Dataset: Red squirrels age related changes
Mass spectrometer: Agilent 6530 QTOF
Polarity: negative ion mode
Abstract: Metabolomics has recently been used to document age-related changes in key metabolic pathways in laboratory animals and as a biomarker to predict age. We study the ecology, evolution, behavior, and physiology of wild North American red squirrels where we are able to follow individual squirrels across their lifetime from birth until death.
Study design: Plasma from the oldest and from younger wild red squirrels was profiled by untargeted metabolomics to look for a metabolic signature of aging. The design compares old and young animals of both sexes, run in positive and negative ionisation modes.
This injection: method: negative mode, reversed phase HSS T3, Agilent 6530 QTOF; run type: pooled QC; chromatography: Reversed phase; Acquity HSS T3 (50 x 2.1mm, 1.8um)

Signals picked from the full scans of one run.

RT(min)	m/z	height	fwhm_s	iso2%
1.26	288.119	1.3e3	7	-
1.28	71.014	1.8e3	5	-
1.29	270.975	2.4e3	13	-
1.29	259.817	1.3e3	9	-
1.30	255.822	3.1e3	14	-
1.31	257.818	2.7e3	14	-
1.31	219.015	1.5e3	4	-
1.31	263.863	1.6e3	6	-
1.33	125.021	2.5e3	8	-
1.33	160.061	2.4e3	7	-
1.33	171.040	2.0e3	7	-
1.35	139.001	1.5e3	5	-
1.35	99.009	1.4e3	5	-
1.36	176.976	1.4e3	10	-
1.36	441.080	1.3e3	7	-
1.37	73.030	6.7e3	6	-
1.37	407.081	1.5e3	6	-
1.37	205.036	7.4e3	8	-
1.37	188.056	6.8e3	5	-
1.37	300.016	4.6e3	7	-
1.37	185.007	3.1e3	6	-
1.37	320.075	2.7e3	4	-
1.37	175.020	2.5e3	7	-
1.37	257.029	2.4e3	4	-
1.37	269.082	2.3e3	5	-
1.37	384.123	1.4e3	5	-
1.38	248.054	8.7e3	6	-
1.38	424.136	8.3e3	4	-
1.38	383.122	7.2e3	4	-
1.38	238.025	5.2e3	6	-
1.38	174.976	4.4e3	6	-
1.38	216.042	4.0e3	5	-
1.38	361.090	3.8e3	4	-
1.38	306.055	3.2e3	8	-
1.38	360.129	2.1e3	6	-
1.38	385.102	2.1e3	5	-
1.38	342.057	1.9e3	4	-
1.38	407.085	1.6e3	6	-
1.38	218.045	1.4e3	5	-
1.38	316.038	1.4e3	10	-
